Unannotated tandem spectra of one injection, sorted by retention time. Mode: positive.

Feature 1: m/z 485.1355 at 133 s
weak: 59.0761 | medium: 405.1428; 346.1063; 184.8198; 327.3781; 236.2782; 137.0642; 98.8617 | strong: 426.0965 | very strong: 485.1344

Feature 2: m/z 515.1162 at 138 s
medium: 391.0969; 276.0555; 267.1286; 218.7513; 450.1414; 437.8570; 221.2088; 222.0388; 99.0726; 80.0466; 463.0048; 207.0388; 217.0813 | strong: 258.0432; 385.1061 | very strong: 409.1067; 437.1025; 427.1184; 455.1119

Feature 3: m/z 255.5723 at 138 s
medium: 180.0651; 186.0493; 235.0597; 195.9594; 177.0444; 168.0807; 56.9655; 132.9600; 193.0565; 232.0647; 79.0219; 184.0514; 177.9497; 155.1564; 89.9541 | strong: 223.0688; 253.0695; 214.0622; 202.0624; 122.0601; 133.9595 | very strong: 244.0642

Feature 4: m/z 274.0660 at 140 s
medium: 117.9170; 79.0218; 235.0591; 165.9379; 55.9351; 122.0602; 72.9377; 62.0192; 202.0628; 153.9381; 180.0655; 177.0439; 56.9655; 71.9300; 214.0623 | strong: 151.9593; 118.9248; 105.9173; 61.0113; 223.0692; 136.9357; 135.9279; 133.9484; 90.9479; 253.0695 | very strong: 195.9488; 213.9594; 244.0642

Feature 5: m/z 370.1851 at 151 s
medium: 84.9600; 214.9177; 310.9426; 204.9325; 292.9301; 353.1120; 158.9272; 104.0759; 93.8742 | strong: 232.9278; 310.1617; 250.9376 | very strong: 370.1837

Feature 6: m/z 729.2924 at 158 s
medium: 405.1440; 316.6795; 214.0846; 172.0746; 128.0702; 57.0383 | very strong: 729.2924

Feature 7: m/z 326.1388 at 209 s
weak: 300.2351; 211.2284; 159.8607 | medium: 266.1162; 214.0861; 294.1119; 308.1266; 168.0663; 84.9598 | strong: 174.9917 | very strong: 98.9842

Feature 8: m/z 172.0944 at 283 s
medium: 89.9401; 125.9612; 130.9661; 159.0682; 81.9479; 121.0386 | strong: 148.9762; 122.0185 | very strong: 172.0939; 94.0322; 150.0139

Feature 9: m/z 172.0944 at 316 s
medium: 122.0190; 152.0455; 84.9601; 110.9301 | strong: 150.0139; 148.9770 | very strong: 172.0942; 94.0323

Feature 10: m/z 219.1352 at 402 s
medium: 177.9493; 219.1355; 79.0215; 61.0111; 192.9629; 151.9691; 74.0887; 107.0124; 89.9403; 61.0058; 51.0782 | strong: 152.9668; 133.9595; 195.9598; 168.9612 | very strong: 134.9560; 196.9560; 150.9509; 178.9459

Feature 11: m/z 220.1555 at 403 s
weak: 203.1275; 92.0046; 82.0464; 52.0365; 67.9353 | medium: 192.9616; 79.0215; 61.0112; 90.9479; 220.1548; 89.9399; 72.9375; 177.1122 | strong: 178.9457; 168.9611 | very strong: 134.9558; 150.9509; 196.9562; 152.9664

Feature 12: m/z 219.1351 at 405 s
medium: 192.9621; 219.1356; 195.9590; 90.9478; 137.0820; 161.0811; 79.0216; 89.9399; 61.0112; 177.9482; 151.9693 | strong: 152.9663; 178.9457; 133.9590; 168.9615 | very strong: 134.9557; 150.9508; 196.9562

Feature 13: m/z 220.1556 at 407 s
weak: 118.0009; 206.8578; 137.0819 | medium: 192.9621; 89.9401; 220.1553; 90.9476; 72.9377; 92.0109; 56.9429; 179.0924; 178.1082 | strong: 168.9618; 61.0113; 79.0216 | very strong: 134.9559; 150.9510; 196.9562; 152.9665; 178.9456

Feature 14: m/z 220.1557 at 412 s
medium: 79.0216; 192.9611; 179.0924; 89.9401; 61.0112; 90.9480; 220.1558; 92.0108; 177.1130; 137.0818; 136.0874; 111.0917; 118.9424; 72.9373; 89.0809 | strong: 168.9614 | very strong: 134.9559; 150.9508; 196.9562; 152.9663; 178.9457

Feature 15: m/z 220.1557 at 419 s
medium: 192.9626; 179.0925; 61.0114; 79.0217; 137.0824; 220.1564; 203.1284; 196.8645; 90.9476; 118.9421; 59.0610 | strong: 168.9619 | very strong: 134.9560; 196.9565; 150.9510; 152.9666; 178.9458

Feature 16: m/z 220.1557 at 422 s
weak: 68.0237; 67.0409 | medium: 137.0820; 61.0113; 79.0216; 192.9622; 179.0925; 220.1551; 89.9401; 177.1131; 72.9377; 124.0867; 67.0446; 96.0567; 210.9491; 90.9475; 138.1015; 74.1057 | strong: 196.9562; 178.9460; 168.9612 | very strong: 134.9560; 150.9511; 152.9664

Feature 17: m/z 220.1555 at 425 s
weak: 53.9043; 80.0217 | medium: 137.0818; 179.0916; 220.1551; 61.0113; 178.1082; 111.0916; 89.9399; 90.9477; 79.0218; 92.0047; 177.1127; 183.8804; 72.9375; 156.8969; 86.0639; 128.9514 | strong: 152.9667; 178.9459; 168.9611 | very strong: 134.9558; 150.9509; 196.9562

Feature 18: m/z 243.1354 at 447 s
medium: 120.0555; 66.0380 | strong: 220.1192; 243.1343; 179.0931 | very strong: 202.1084; 161.0820

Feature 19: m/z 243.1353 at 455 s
medium: 120.0557; 179.0923; 238.1184; 104.0847; 61.0450 | strong: 220.1188; 243.1349 | very strong: 202.1083; 161.0820

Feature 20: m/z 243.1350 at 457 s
medium: 120.0557; 180.9247; 92.9164 | strong: 220.1194; 179.0922; 243.1340 | very strong: 202.1086; 161.0822

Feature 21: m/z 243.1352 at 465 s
medium: 120.0552; 179.0921; 197.8501; 97.9903; 107.0605 | strong: 220.1194; 243.1352 | very strong: 161.0820; 202.1085

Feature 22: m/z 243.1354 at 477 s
medium: 120.0554; 179.0923; 165.8928; 215.0563; 80.9953; 82.0155 | strong: 220.1191; 243.1345 | very strong: 202.1084; 161.0818

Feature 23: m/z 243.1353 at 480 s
medium: 179.0925; 120.0557; 171.9890 | strong: 220.1194; 243.1351 | very strong: 161.0820; 202.1085

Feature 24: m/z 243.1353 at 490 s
weak: 93.9560 | medium: 120.0554; 120.9595; 151.1069 | strong: 220.1184; 243.1347; 179.0919 | very strong: 161.0820; 202.1081

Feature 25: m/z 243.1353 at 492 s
weak: 109.1296 | medium: 243.1355; 179.0920; 120.0555; 193.8759; 142.9803; 68.0502 | strong: 220.1199 | very strong: 161.0822; 202.1087

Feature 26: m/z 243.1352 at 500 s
medium: 179.0928; 134.0713; 77.0656; 121.0769; 146.0708; 152.0842; 104.8575 | strong: 220.1190; 243.1349 | very strong: 202.1084; 161.0820

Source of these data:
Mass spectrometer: LTQ Orbitrap
Sample: run type: standard; method: positive mode, LTQ Orbitrap; material: pure plant-isolated natural compound
Study: MSMS-Chooser-[PF017811-01]
Tags: Natural Products, Plant isolated compounds, Pure compounds
